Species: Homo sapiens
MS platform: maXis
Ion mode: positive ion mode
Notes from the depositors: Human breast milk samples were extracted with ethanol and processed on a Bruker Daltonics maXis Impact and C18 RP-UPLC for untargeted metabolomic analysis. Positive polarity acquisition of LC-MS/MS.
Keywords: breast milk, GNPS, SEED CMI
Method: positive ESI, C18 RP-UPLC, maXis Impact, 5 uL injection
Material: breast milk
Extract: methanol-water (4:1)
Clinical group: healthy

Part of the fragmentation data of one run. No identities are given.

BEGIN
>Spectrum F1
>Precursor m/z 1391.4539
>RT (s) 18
365.105 <100> 707.221 <20> 366.109 <14> 708.226 <5> 381.079 <5>
END

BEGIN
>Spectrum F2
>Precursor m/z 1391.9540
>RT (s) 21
365.105 <100> 707.222 <17> 366.108 <14> 533.154 <7> 708.227 <5>
381.077 <5> 362.095 <5> 533.654 <4>
END

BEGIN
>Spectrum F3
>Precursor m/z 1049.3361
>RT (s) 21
365.105 <100> 362.096 <29> 366.109 <13> 533.153 <10> 533.654 <5>
END

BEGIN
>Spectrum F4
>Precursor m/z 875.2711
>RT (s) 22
362.097 <100> 533.155 <11> 363.101 <9> 533.655 <5> 353.088 <5>
END

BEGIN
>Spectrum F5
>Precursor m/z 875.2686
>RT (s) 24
362.096 <100> 533.154 <14> 363.097 <8> 533.654 <5> 353.093 <4>
END

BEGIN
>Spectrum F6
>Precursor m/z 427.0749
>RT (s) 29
279.038 <100> 261.027 <72> 365.103 <28> 237.025 <25> 219.015 <23>
170.995 <14> 177.009 <14> 321.050 <13> 297.044 <12> 189.003 <11>
231.016 <8> 203.028 <7> 280.037 <7> 201.008 <7> 98.977 <7>
185.030 <6> 179.020 <6> 213.007 <6>
END

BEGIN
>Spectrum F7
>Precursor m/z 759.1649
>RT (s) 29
483.103 <100> 321.049 <54> 435.058 <42> 603.145 <38> 279.038 <34>
417.044 <27> 261.026 <14> 484.102 <11> 437.056 <10> 322.055 <10>
419.042 <8> 604.153 <7> 485.098 <7> 393.075 <7> 420.047 <5>
441.112 <4> 436.068 <4>
END

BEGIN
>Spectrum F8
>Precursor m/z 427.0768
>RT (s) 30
279.039 <100> 261.029 <66> 237.029 <25> 219.018 <19> 170.997 <17>
201.006 <17> 195.011 <15> 203.020 <14> 280.039 <14> 365.105 <13>
143.006 <12> 158.998 <11> 138.059 <10> 191.037 <10> 307.037 <10>
177.004 <10> 207.016 <9> 366.112 <9>
END

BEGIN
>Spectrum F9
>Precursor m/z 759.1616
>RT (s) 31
483.102 <100> 603.146 <92> 321.049 <91> 435.057 <62> 279.039 <62>
417.052 <58> 261.029 <36> 437.054 <32> 604.149 <30> 485.108 <18>
436.060 <17> 484.110 <16> 441.090 <15> 393.071 <13> 605.161 <11>
419.049 <10> 399.083 <10> 322.065 <8>
END

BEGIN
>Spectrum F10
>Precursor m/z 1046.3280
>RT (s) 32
362.095 <100> 365.103 <36> 533.155 <34> 325.111 <10> 533.657 <10>
534.160 <9> 363.101 <8> 343.123 <6> 163.061 <6> 366.102 <4>
END

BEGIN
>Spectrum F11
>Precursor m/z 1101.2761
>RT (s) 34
603.145 <100> 759.163 <49> 483.103 <37> 761.164 <28> 435.055 <28>
417.047 <22> 604.148 <21> 365.105 <16> 321.047 <15> 723.196 <15>
437.055 <12> 760.180 <11> 419.040 <10> 543.124 <6> 724.198 <6>
605.135 <5> 484.104 <5> 367.106 <5>
END

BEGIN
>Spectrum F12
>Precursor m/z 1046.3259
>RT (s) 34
362.096 <100> 365.107 <51> 533.155 <50> 533.659 <14> 325.113 <12>
366.105 <9> 343.122 <7> 366.137 <5> 363.106 <5> 534.156 <4>
END

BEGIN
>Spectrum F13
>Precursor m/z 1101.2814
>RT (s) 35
603.144 <100> 759.162 <79> 435.059 <44> 483.103 <42> 417.045 <36>
723.185 <32> 604.154 <26> 761.164 <21> 365.103 <21> 760.174 <15>
437.059 <12> 762.162 <12> 543.124 <10> 605.142 <8> 724.193 <8>
419.043 <7> 321.045 <6> 374.109 <6>
END

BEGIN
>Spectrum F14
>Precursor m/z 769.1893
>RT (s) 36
483.102 <100> 321.049 <50> 427.073 <41> 279.038 <28> 365.107 <22>
603.139 <16> 484.107 <15> 393.073 <12> 261.027 <10> 366.115 <10>
428.083 <9> 604.140 <9> 297.050 <6> 445.077 <6> 255.017 <5>
622.026 <5> 423.067 <4>
END

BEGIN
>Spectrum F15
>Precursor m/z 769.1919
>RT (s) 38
483.103 <100> 427.079 <48> 321.048 <39> 603.141 <38> 365.099 <37>
279.038 <28> 367.052 <9> 485.106 <8> 366.110 <8> 604.154 <8>
261.035 <7> 366.145 <7> 513.115 <7> 428.096 <6> 163.056 <6>
322.055 <6> 484.100 <6> 389.046 <5>
END

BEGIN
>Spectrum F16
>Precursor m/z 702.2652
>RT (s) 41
362.096 <100> 163.060 <33> 365.103 <28> 353.091 <20> 325.114 <12>
363.102 <11> 281.069 <11> 272.068 <8> 145.048 <7> 164.064 <4>
343.119 <4>
END

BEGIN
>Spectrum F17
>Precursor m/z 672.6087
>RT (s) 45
362.095 <100> 353.093 <33> 191.038 <26> 263.055 <22> 272.065 <20>
261.028 <16> 200.047 <16> 281.069 <14> 365.107 <12> 167.025 <12>
622.027 <12> 344.085 <11> 423.082 <11> 242.050 <10> 302.069 <9>
321.048 <9> 363.096 <9> 201.016 <9>
END

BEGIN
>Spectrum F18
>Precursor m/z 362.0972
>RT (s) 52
279.037 <100> 127.039 <92> 182.031 <88> 261.031 <68> 191.040 <55>
201.008 <55> 155.028 <49> 138.022 <42> 167.028 <39> 362.094 <38>
272.060 <36> 152.024 <35> 170.996 <35> 200.048 <34> 177.007 <34>
97.031 <33> 145.051 <32> 105.032 <32>
END

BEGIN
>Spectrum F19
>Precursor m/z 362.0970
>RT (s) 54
261.027 <100> 279.041 <82> 191.037 <74> 105.034 <45> 182.035 <41>
163.073 <39> 161.023 <36> 263.056 <35> 219.014 <34> 170.035 <31>
170.994 <30> 311.942 <27> 189.008 <26> 173.023 <26> 203.047 <24>
305.099 <23> 215.017 <22> 136.026 <22>
END

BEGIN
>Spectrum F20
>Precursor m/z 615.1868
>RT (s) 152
337.104 <100> 301.071 <16> 338.106 <14> 302.072 <5>
END

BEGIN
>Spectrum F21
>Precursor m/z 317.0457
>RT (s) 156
149.059 <100> 105.033 <77> 150.064 <14> 106.038 <10> 283.009 <9>
215.018 <8> 232.940 <8> 197.019 <7> 265.088 <7> 233.072 <7>
315.176 <7> 269.102 <7> 302.079 <7> 295.127 <6> 258.144 <6>
151.062 <6> 275.153 <6> 220.029 <6>
END

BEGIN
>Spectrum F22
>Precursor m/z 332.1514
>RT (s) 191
149.059 <100> 105.031 <38> 167.019 <11> 295.192 <9> 220.919 <9>
250.940 <8> 259.091 <7> 294.896 <6> 243.942 <6> 151.075 <6>
275.143 <6> 246.000 <6> 150.060 <5> 179.999 <5> 312.210 <5>
298.909 <5> 293.171 <5> 104.972 <5>
END

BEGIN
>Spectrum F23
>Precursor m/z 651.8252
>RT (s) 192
337.107 <100> 157.133 <23> 338.104 <21> 240.133 <11> 244.091 <11>
602.034 <10> 130.110 <10> 223.111 <9> 240.033 <9> 528.257 <8>
171.111 <8> 302.027 <8> 446.911 <7> 129.098 <7> 457.223 <7>
384.260 <7> 521.804 <7> 87.100 <7>
END

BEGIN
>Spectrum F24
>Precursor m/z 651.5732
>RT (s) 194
337.103 <100> 338.104 <24> 533.876 <11> 498.920 <7> 318.734 <6>
483.796 <6> 373.186 <6> 504.606 <6> 448.786 <6> 450.715 <6>
146.994 <5> 233.066 <5> 501.716 <5> 433.509 <5> 330.922 <5>
472.177 <5> 510.840 <5> 512.449 <5>
END

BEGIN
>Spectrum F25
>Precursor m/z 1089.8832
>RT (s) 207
366.139 <100> 168.066 <55> 138.055 <51> 204.087 <49> 186.073 <33>
367.155 <16> 569.221 <11> 205.088 <9> 126.054 <8> 368.144 <8>
804.441 <7> 862.475 <6> 407.164 <6> 731.269 <6> 933.497 <5>
1079.937 <5> 205.118 <5> 798.799 <5>
END

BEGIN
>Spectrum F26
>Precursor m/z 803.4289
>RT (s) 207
345.176 <100> 226.118 <71> 346.182 <19> 198.123 <16> 248.125 <13>
183.150 <13> 436.252 <12> 327.166 <12> 328.154 <12> 377.218 <10>
230.115 <9> 709.336 <8> 598.299 <8> 581.270 <8> 227.120 <7>
555.316 <7> 470.237 <7> 780.416 <6>
END

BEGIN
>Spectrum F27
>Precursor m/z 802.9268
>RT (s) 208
345.178 <100> 226.118 <56> 183.149 <20> 198.122 <16> 346.180 <16>
327.164 <14> 328.150 <13> 436.253 <12> 230.110 <9> 227.128 <9>
248.123 <8> 339.203 <6> 470.247 <6> 555.317 <6> 231.095 <6>
709.330 <6> 581.277 <5> 598.304 <5>
END

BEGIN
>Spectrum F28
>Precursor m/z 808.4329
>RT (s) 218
691.354 <100> 280.165 <91> 578.269 <87> 476.237 <77> 476.738 <57>
572.327 <56> 205.118 <56> 211.142 <55> 448.226 <53> 252.108 <52>
729.403 <42> 427.711 <41> 183.147 <40> 282.181 <40> 197.129 <40>
332.184 <37> 572.829 <37> 631.324 <34>
END

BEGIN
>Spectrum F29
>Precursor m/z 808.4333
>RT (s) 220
691.352 <100> 280.166 <93> 252.108 <86> 476.235 <73> 183.149 <68>
578.269 <67> 729.403 <65> 448.228 <64> 110.071 <58> 205.119 <56>
211.142 <55> 169.133 <50> 427.711 <49> 282.179 <47> 136.075 <46>
476.738 <46> 298.176 <44> 230.113 <42>
END

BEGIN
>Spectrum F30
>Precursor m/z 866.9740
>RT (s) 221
866.975 <100> 261.122 <40> 659.348 <31> 360.191 <26> 233.127 <25>
426.230 <24> 110.070 <22> 211.147 <21> 589.297 <21> 298.177 <20>
169.130 <20> 590.301 <19> 461.245 <19> 183.146 <19> 448.228 <18>
334.190 <16> 282.178 <16> 478.265 <15>
END
